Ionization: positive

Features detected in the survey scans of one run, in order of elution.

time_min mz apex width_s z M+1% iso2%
7.33 102.089 1.7e1 8 - - -
7.34 115.963 2.3e1 9 - - -
7.37 158.003 1.9e1 6 - - -
7.38 112.957 1.2e1 2 - - -
7.39 169.980 2.0e1 9 - - -
7.41 110.019 2.5e1 15 - - -
7.42 113.967 5.8e1 6 - - -
7.43 154.993 2.7e1 12 - - -
7.44 115.964 1.7e1 7 - - -
7.44 111.523 1.2e1 6 - - -
7.46 143.962 1.6e1 5 - - -
7.48 283.064 1.9e1 4 - - -
7.48 112.016 3.9e1 31 - - -
7.48 111.983 2.9e1 10 - - -
7.48 102.093 1.4e1 6 - - -
7.52 880.280 1.7e1 5 - - -
7.53 768.308 1.3e1 5 - - -
7.53 285.062 1.2e1 5 - - -
7.53 213.149 5.7e1 4 - - -
7.53 386.170 2.6e1 5 - - -
7.53 684.466 1.8e1 3 - - -
7.54 177.128 6.0e1 5 - - -
7.54 167.145 2.5e1 4 - - -
7.54 625.469 1.8e1 6 - - -
7.54 313.234 1.4e1 4 - - -
7.55 615.304 2.7e1 4 - - -
7.55 133.101 2.4e1 4 - - -
7.56 723.399 1.4e1 4 - - -
7.56 384.169 1.2e1 4 - - -
7.57 613.302 5.4e1 6 - - -
7.57 171.101 2.9e1 5 - - -
7.57 123.117 1.4e1 9 - - -
7.58 147.117 5.4e1 9 - - -
7.58 135.116 3.1e1 5 - - -
7.58 151.112 2.5e1 10 - - -
7.58 121.102 1.3e1 6 - - -
7.59 685.452 4.1e1 5 - - -
7.59 133.104 3.1e1 4 - - -
7.59 259.207 2.4e1 7 - - -
7.59 684.478 1.4e1 3 - - -
7.59 712.407 2.8e1 7 - - -
7.59 722.397 1.5e1 4 - - -
7.61 696.386 1.5e1 6 - - -
7.62 389.165 3.5e1 7 - - -
7.62 186.957 3.0e1 6 - - -
7.62 305.096 1.2e1 6 - - -
7.63 377.318 1.7e1 4 - - -
7.64 507.374 7.0e1 5 - - -
7.64 133.101 6.4e1 9 - - -
7.64 135.118 5.2e1 9 - - -
7.64 1097.554 3.1e1 9 1 90 42
7.64 721.408 2.0e1 4 - - -
7.64 354.242 7.1e1 9 - - -
7.64 601.323 6.8e1 4 1 45 55
7.64 685.451 5.7e1 2 - - -
7.64 683.469 5.2e1 8 1 46 -
7.64 362.293 5.1e1 4 - - -
7.64 348.279 4.9e1 6 - - -
7.64 612.304 3.2e1 4 - - -
7.64 167.142 3.1e1 7 - - -
7.64 661.489 1.3e1 3 - - -
7.64 111.080 1.2e1 10 - - -
7.65 159.117 5.6e1 10 - - -
7.65 267.072 4.6e1 6 - - -
7.65 110.020 1.7e1 4 - - -
7.66 125.096 1.7e1 7 - - -
7.66 107.085 1.7e1 5 - - -
7.67 130.971 4.3e1 3 - - -
7.67 496.210 1.7e1 5 - - -
7.69 237.156 2.1e1 3 - - -
7.69 112.957 2.1e1 3 - - -
7.70 273.084 2.8e1 2 - - -
7.70 139.991 1.5e1 12 - - -
7.70 182.987 1.5e1 4 - - -
7.70 123.081 1.3e1 7 - - -
7.71 452.223 1.6e1 6 - - -
7.73 485.238 4.6e1 5 - - -
7.73 105.070 2.1e1 9 - - -
7.73 486.247 1.6e1 5 - - -
7.74 121.104 2.4e1 5 - - -
7.74 156.975 1.2e1 4 - - -
7.75 137.132 2.9e1 9 - - -
7.75 267.111 2.6e1 4 - - -
7.75 237.143 2.4e1 4 - - -
7.75 752.291 1.5e1 3 - - -
7.75 268.076 3.9e1 6 - - -
7.75 119.087 3.2e1 10 - - -
7.76 169.977 1.8e1 4 - - -
7.79 111.987 2.4e1 8 - - -
7.79 111.521 1.4e1 8 - - -
7.80 111.980 2.7e1 6 - - -
7.81 143.960 1.3e1 4 - - -
7.82 100.508 2.3e1 8 - - -
7.83 158.004 2.0e1 10 - - -
7.84 112.955 1.6e1 6 - - -
7.85 186.963 4.6e1 5 - - -
7.87 128.954 6.4e1 28 - - -
7.87 100.510 2.4e1 4 - - -
7.88 241.884 2.2e1 10 - - -
7.89 112.963 1.2e1 4 - - -
7.90 156.967 1.3e1 9 - - -
7.90 111.523 1.3e1 5 - - -
7.92 112.017 4.1e1 10 - - -
7.93 139.984 2.5e1 3 - - -
7.94 111.985 2.6e1 13 - - -
7.96 182.983 2.4e1 15 - - -
7.96 112.956 1.5e1 5 - - -
7.97 102.091 2.2e1 4 - - -
8.00 186.957 5.3e1 8 - - -
8.00 154.994 2.6e1 3 - - -
8.00 169.979 1.8e1 9 - - -
8.00 111.520 1.5e1 3 - - -
8.02 130.968 5.8e1 20 - - -
8.04 102.093 1.7e1 5 - - -
8.09 115.966 2.5e1 21 - - -
8.11 155.002 2.5e1 5 - - -
8.11 139.988 2.2e1 8 - - -
8.13 184.982 1.7e1 9 - - -
8.14 158.006 1.5e1 6 - - -
8.16 112.960 1.7e1 4 - - -
8.17 130.010 1.3e1 8 - - -
8.19 114.973 1.7e1 5 - - -
8.19 143.962 1.6e1 10 - - -
8.21 111.982 2.3e1 12 - - -
8.21 241.888 1.7e1 2 - - -
8.22 112.957 1.3e1 4 - - -
8.27 111.987 2.0e1 6 - - -
8.28 186.958 5.0e1 19 - - -
8.30 241.882 1.5e1 5 - - -
8.30 102.089 1.2e1 7 - - -
8.31 228.193 2.7e1 7 - - -
8.33 112.016 4.8e1 26 - - -
8.33 169.981 1.5e1 10 - - -
8.34 139.988 2.0e1 7 - - -
8.38 111.987 2.5e1 3 - - -
8.38 228.197 2.4e1 3 - - -
8.40 102.094 1.4e1 9 - - -
8.41 140.996 1.3e1 4 - - -
8.41 186.961 5.4e1 10 - - -
8.44 111.983 2.4e1 3 - - -
8.46 128.954 6.8e1 20 - - -
8.46 112.016 4.8e1 13 - - -
8.49 331.232 1.3e1 4 - - -
8.50 102.092 1.6e1 6 - - -
8.50 145.930 1.4e1 5 - - -
8.51 503.242 1.8e1 3 - - -
8.52 140.995 1.3e1 4 - - -
8.55 186.956 4.6e1 3 - - -
8.57 145.936 1.6e1 5 - - -
8.57 258.889 1.4e1 4 - - -
8.57 139.988 2.4e1 3 - - -
8.57 169.975 1.8e1 8 - - -
8.57 111.521 1.7e1 7 - - -
8.57 112.964 1.5e1 4 - - -
8.58 100.509 2.5e1 20 - - -
8.58 117.965 1.2e1 5 - - -
8.60 110.019 3.2e1 43 - - -
8.60 265.108 2.2e1 6 - - -
8.62 258.897 1.5e1 3 - - -
8.63 141.960 6.5e1 5 - - -
8.64 130.968 6.3e1 102 - - -
8.68 143.964 1.9e1 9 - - -
8.68 159.967 1.5e1 4 - - -
8.69 100.511 2.0e1 4 - - -
8.71 143.959 1.8e1 4 - - -
8.74 182.984 2.0e1 7 - - -
8.74 158.003 1.7e1 4 - - -
8.74 102.090 1.3e1 5 - - -
8.79 186.959 5.3e1 17 - - -
8.79 139.989 2.4e1 10 - - -
8.79 159.964 1.6e1 10 - - -
8.81 111.983 2.2e1 2 - - -
8.81 241.888 2.1e1 3 - - -
8.82 171.991 1.3e1 4 - - -
8.86 536.339 1.3e1 5 - - -
8.87 128.953 5.9e1 33 - - -
8.87 110.019 3.2e1 17 - - -
8.90 130.011 1.3e1 4 - - -
8.90 169.982 1.9e1 5 - - -
8.92 141.958 7.1e1 6 1 13 -
8.92 115.964 2.2e1 15 - - -
8.94 275.200 2.4e1 15 - - -
8.96 112.962 1.7e1 3 - - -
8.96 475.259 1.6e1 2 - - -
8.98 159.966 2.0e1 13 - - -
8.98 102.092 1.4e1 6 - - -
8.99 790.377 5.1e1 5 - - -
9.00 486.095 3.6e1 5 - - -
9.00 475.253 2.8e1 5 - - -
9.00 147.072 1.8e1 6 - - -
9.00 115.968 1.7e1 4 - - -
9.01 466.224 5.9e1 11 1 43 -
9.01 106.077 1.2e1 6 - - -
9.01 405.204 2.8e1 5 - - -
9.01 111.982 1.8e1 4 - - -
9.03 139.991 2.7e1 3 - - -
9.03 100.508 2.4e1 12 - - -
9.04 433.242 6.2e1 9 - - -
9.07 410.166 3.0e1 7 - - -
9.07 182.984 1.8e1 5 - - -
